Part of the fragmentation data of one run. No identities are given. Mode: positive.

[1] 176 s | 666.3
{306.1, 102}
{324.2, 65}
{402.1, 221}
{420.1, 60}
{432.3, 250}
{450.2, 112}
{468.2, 582}
{612.2, 244}
{630.3, 999}
{648.2, 702}

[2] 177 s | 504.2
{288.1, 40}
{306.2, 169}
{324.1, 149}
{432.3, 31}
{450.2, 87}
{468.2, 572}
{486.2, 999}

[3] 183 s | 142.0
{83.9, 52}
{93.0, 31}
{95.9, 341}
{97.9, 155}
{99.7, 47}
{100.9, 142}
{123.9, 999}
{124.9, 80}
{142.0, 573}

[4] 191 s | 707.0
{305.2, 56}
{365.0, 999}
{424.9, 107}
{437.2, 103}
{467.1, 115}
{526.8, 52}
{544.2, 63}
{545.1, 76}
{587.1, 453}
{649.0, 73}

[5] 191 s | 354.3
{174.1, 21}
{183.2, 23}
{255.0, 79}
{264.1, 316}
{273.0, 286}
{273.6, 58}
{324.2, 84}
{336.1, 148}
{336.7, 69}
{345.2, 999}

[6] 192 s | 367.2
{185.0, 56}
{203.0, 92}
{205.0, 124}
{247.1, 76}
{305.1, 197}
{306.3, 210}
{307.1, 909}
{347.1, 54}
{349.1, 999}
{367.1, 92}

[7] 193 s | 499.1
{208.0, 67}
{238.0, 21}
{253.0, 436}
{283.1, 184}
{301.1, 31}
{463.1, 682}
{481.1, 999}

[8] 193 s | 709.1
{365.1, 979}
{366.1, 999}
{426.0, 30}
{537.0, 27}
{546.1, 45}
{587.1, 61}
{588.1, 306}

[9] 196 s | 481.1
{175.0, 29}
{208.0, 133}
{238.1, 43}
{253.1, 701}
{256.1, 23}
{283.0, 262}
{301.1, 78}
{319.2, 58}
{463.2, 999}

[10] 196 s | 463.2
{176.1, 71}
{208.0, 385}
{221.0, 166}
{238.1, 160}
{253.1, 999}
{256.1, 86}
{265.0, 306}
{283.0, 442}
{301.1, 447}
{445.2, 118}

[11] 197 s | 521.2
{269.1, 86}
{278.0, 154}
{305.0, 200}
{329.1, 96}
{347.1, 377}
{458.2, 299}
{459.2, 97}
{476.2, 999}
{477.3, 130}
{503.2, 270}

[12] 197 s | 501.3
{253.1, 163}
{254.0, 115}
{255.1, 142}
{283.0, 72}
{284.0, 38}
{285.0, 55}
{463.2, 57}
{465.1, 669}
{481.2, 43}
{483.1, 999}

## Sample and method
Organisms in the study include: Echinacea purpurea, Withania somnifera, Actaea racemosa
MS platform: LTQ XL
Run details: material: commercial supplement
Data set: Analysis of botanicals and botanical supplements by LC-MS/MS-based molecular networking: approaches for annotating plant metabolites and authentication
